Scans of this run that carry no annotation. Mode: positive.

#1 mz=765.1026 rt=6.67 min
579.5370 100
184.0733 98
185.0770 66
186.0778 62
763.5847 37
187.0811 18
580.5321 18
763.6025 8
327.2893 7
125.0007 6
253.2496 6
86.0973 5
580.5670 5
187.0961 4
127.0040 4

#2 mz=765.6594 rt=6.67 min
580.5372 100
579.5327 11
184.0734 11
186.0782 8
185.0767 4
579.5591 3
624.5021 2
624.5279 2

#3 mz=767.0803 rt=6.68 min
625.5159 100
184.0726 86
625.5698 15
580.5304 15
767.0853 11
185.0766 11
395.3434 8
341.3035 8
157.1008 5
625.4904 5
581.5446 5

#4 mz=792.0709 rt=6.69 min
184.0750 100
606.5779 22
385.2712 7
86.0955 7

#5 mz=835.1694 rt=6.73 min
184.0736 100
125.0009 5
831.9543 3
86.0985 2

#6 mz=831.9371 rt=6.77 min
184.0737 100
772.5571 80
648.5609 20
185.0728 14
648.5876 13
649.5093 9
526.3390 8
811.5853 5
125.0023 4
86.0989 3

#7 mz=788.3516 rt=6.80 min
184.0733 100
185.0762 19
125.0000 6
186.0781 3
86.0984 2
785.1044 2

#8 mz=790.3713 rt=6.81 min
184.0733 100
185.0763 41
186.0776 30
124.9996 5
187.0823 3

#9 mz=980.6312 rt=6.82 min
786.5997 100
980.6291 18
184.0726 13

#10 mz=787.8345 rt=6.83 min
184.0733 100
185.0751 39
785.1052 22
125.0005 13
184.8559 9
184.9663 6
525.3730 5
86.0991 5
524.3690 4
604.5331 3
166.0630 3
185.8234 3
503.3304 3

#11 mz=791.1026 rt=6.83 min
787.5981 100
184.0729 92
185.0748 52
186.0771 23
125.0007 20
525.3745 11
604.5303 8
166.0627 7
187.0842 6
524.3652 6
184.8563 6
507.3507 4
503.3225 4
524.3763 3
506.3531 3
86.1007 3
788.0938 2

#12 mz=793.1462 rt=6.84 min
651.5330 100
652.5347 8
354.2799 2

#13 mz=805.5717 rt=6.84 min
805.5733 100
502.3285 16
603.5358 11
184.0737 8
506.3631 7
523.3109 4
504.3344 4
506.3536 3
765.4727 2
663.4198 2
664.2593 2
651.5309 2
603.5187 2
86.0980 1
803.0157 1
184.0918 1
668.3028 1
502.3770 1

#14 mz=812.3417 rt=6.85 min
184.0737 100
185.0765 16
125.0007 6
186.0785 4
809.0281 4
525.3732 3
810.0872 3
810.0323 2

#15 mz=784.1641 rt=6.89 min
184.0741 100
185.0769 6
125.0021 5
781.1282 3
86.0994 3

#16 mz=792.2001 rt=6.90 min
651.5338 100
341.3050 2

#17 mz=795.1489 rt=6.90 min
184.0738 100
786.5992 70
653.5414 21
125.0012 4
554.3625 4
792.0408 3
651.5275 2
86.0993 2
652.5508 2

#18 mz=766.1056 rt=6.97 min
580.5323 100
294.3248 71
603.5265 25
387.2865 20
359.2721 20

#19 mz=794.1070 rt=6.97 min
653.5455 100
184.0743 43
734.5259 20
652.5347 19
387.2934 16
653.5886 8
125.0034 6

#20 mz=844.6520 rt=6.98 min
786.6019 100
184.0733 55
784.5019 4
785.5433 3
741.4689 3
784.1558 3
125.0004 2

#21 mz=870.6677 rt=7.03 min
812.6138 100
870.6575 23
184.0734 14

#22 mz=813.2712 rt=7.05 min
184.0734 100
125.0008 6
810.0441 3
185.0762 3
811.0375 3
86.0990 2

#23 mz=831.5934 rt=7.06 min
831.5947 100
184.0725 23
528.3406 8
815.6202 7
185.0793 6
506.3600 5
773.6157 4
447.2948 3
772.5485 2
689.4457 2
506.3012 2
760.6322 2
648.5784 2
829.0367 1
772.5695 1
772.5266 1
186.0779 1
86.0974 1

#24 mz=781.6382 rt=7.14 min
722.5444 100
598.5518 61
184.0749 3
779.1292 3
558.5580 2

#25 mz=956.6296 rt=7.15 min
762.5980 100
956.6296 25
184.0735 12

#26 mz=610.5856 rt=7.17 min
610.5804 100
593.5104 69
575.5070 60
339.2881 42
575.4839 38
338.2719 27
313.2741 21
312.2638 17
311.2538 17
338.2948 15
337.2850 9
264.2716 5
59.0639 5

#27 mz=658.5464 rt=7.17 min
337.2752 100
658.5378 52
641.5103 40
361.2760 14
623.4958 14
287.2353 8
203.1828 7
245.2352 6
135.1167 5
133.1066 5
145.1025 4
557.4296 4
549.4917 4
107.0923 3
269.2271 2

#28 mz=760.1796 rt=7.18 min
184.0732 100
125.0007 5
741.6286 3

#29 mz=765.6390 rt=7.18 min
580.5403 100
184.0729 100
185.0778 32
186.0785 26
579.5272 15
763.1944 9
624.5060 5
579.5671 5
407.3132 5
580.5809 4
388.2896 4
706.5753 4
187.0789 4

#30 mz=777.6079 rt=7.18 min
386.2765 100
385.2730 83
392.2913 39
636.5433 38
393.2950 32
509.2804 5
759.5442 5
307.2991 5
184.0712 5
295.3171 4
635.5425 3
294.3117 3
775.0988 2

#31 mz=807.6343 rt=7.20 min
807.6298 100
748.5612 18
624.5687 12
184.0731 5
748.6063 1
506.3639 1
504.3423 1
185.0758 1
605.5555 1

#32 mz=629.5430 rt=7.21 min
629.5511 100
611.5784 11
262.2534 9
264.2724 7
265.2775 6
263.2641 3
95.0922 2

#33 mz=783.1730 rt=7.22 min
641.5565 100
184.0720 58
184.0796 28
723.5670 10
86.1000 3

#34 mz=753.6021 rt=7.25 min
362.2771 100
361.2734 92
392.2918 62
393.2955 58
612.5399 53
735.5505 11
485.2841 8
579.5316 7
484.2800 6
295.3186 6
294.3144 6
203.1790 5
611.5413 4
307.2988 4
269.2264 4
308.3011 4
270.2287 4
119.0873 3

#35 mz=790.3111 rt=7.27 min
184.0733 100
185.0772 17
788.6224 11
124.9987 4
86.0980 3

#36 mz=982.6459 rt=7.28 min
788.6149 100
184.0738 12
982.6376 11

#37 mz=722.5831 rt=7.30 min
581.5396 100
580.5342 19
579.5333 11

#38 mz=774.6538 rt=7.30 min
774.6472 100
184.0732 33
185.0753 5
731.4925 3
772.1559 1
125.0009 1
605.5538 1
650.5836 1
633.5224 1
496.3497 1

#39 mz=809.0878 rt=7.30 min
625.5673 100
749.5590 79
184.0729 35
624.5683 33
749.6019 10
748.5452 9
585.5694 6
784.6318 5
86.0942 4
146.9818 3

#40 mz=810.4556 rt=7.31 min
184.0726 100
751.5208 58
627.5337 21
616.1860 16
774.5727 16
627.5209 15
616.1692 12
808.0374 11
751.5450 11
605.5623 9
807.6332 9
605.5432 8
125.0014 7
808.6249 7
506.3712 5

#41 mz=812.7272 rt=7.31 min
184.0738 100
185.0759 32
794.6590 12
810.0950 9
125.0003 6
86.0984 2

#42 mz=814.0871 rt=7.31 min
184.0732 100
185.0760 27
186.0782 9
125.0002 5
795.6634 4
811.0834 2

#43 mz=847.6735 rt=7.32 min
184.0728 100
789.6165 60
185.0754 14
815.6331 11
788.6154 6
844.9507 5
125.0004 3

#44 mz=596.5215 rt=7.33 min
561.4806 100
299.2549 44
579.5171 37
337.2740 24
339.2958 8
121.1014 7
337.2994 6
71.0888 4

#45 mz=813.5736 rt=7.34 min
184.0735 100
185.0765 24
186.0779 8
795.6691 4
125.0006 3
811.0615 2

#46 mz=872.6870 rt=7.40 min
814.6300 100
184.0743 27
813.5782 5

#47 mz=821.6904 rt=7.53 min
762.5759 100
638.5834 61
819.0411 3

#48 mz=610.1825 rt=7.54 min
610.1842 100
355.0696 55
281.0515 15
221.0841 11
267.0016 10
400.9848 8
415.0421 6
575.5015 4
577.1199 4
489.0558 3
339.2902 3
326.9665 3
371.1003 2
147.0643 2
313.2732 2
73.0500 2
239.0994 1

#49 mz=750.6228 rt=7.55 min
750.6259 100
184.0737 20
185.0745 3
748.2653 3
607.3848 2
361.2730 1
185.0953 1
359.2582 1
392.2953 1
124.9981 1

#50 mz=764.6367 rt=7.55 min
579.5340 100
764.6418 36
184.0719 14
663.4534 11
551.3415 9
494.3097 6
262.2515 5
185.0751 4
607.3945 3
340.2788 3
253.2543 2

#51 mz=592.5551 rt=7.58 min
574.5567 100
262.2553 50
592.5603 45
264.2744 17
236.2451 13
250.2543 6
236.2317 6
254.2492 3

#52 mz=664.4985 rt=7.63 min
608.3952 100
496.2689 74
552.3306 69
495.2664 28
440.2062 18
551.3272 17
607.3887 12
439.1998 10
384.1462 7
383.1400 5
327.0800 3
606.4631 2

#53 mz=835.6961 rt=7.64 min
776.5914 100
652.5975 58
184.0732 7

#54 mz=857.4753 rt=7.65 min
857.4852 100
652.5962 96
195.0358 54
776.5836 48
652.6190 5
116.9679 4

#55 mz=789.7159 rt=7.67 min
184.0739 100
185.0768 30
186.0781 11
771.6629 6
787.1678 3
125.0011 2

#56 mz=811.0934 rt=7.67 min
751.5770 100
627.5958 66
184.0737 59
185.0778 21
626.5848 15
186.0806 11
808.0734 7
808.1176 7
750.5819 6
185.0665 4
184.8490 4
125.0047 3
751.6134 2

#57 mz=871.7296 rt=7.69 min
813.6826 100
184.0738 26
871.7360 7
812.5535 2

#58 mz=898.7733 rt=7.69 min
898.7721 100
184.0735 12
827.6959 6
86.0986 4
838.6234 4
868.6308 4
198.0905 3
839.5720 2
895.7977 2
839.5991 1
896.0975 1
550.3251 1
838.6565 1
895.9180 1
895.9518 1
827.7329 1
715.6033 1

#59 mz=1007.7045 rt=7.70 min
813.6831 100
1007.7098 18
184.0740 13

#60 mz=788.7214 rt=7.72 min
184.0738 100
185.0764 21
770.6599 6
786.1705 6
125.0005 3

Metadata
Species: Homo sapiens
Study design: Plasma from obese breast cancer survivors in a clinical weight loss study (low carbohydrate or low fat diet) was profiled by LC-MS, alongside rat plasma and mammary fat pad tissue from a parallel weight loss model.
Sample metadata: material: plasma; method: QTOF positive mode
Project: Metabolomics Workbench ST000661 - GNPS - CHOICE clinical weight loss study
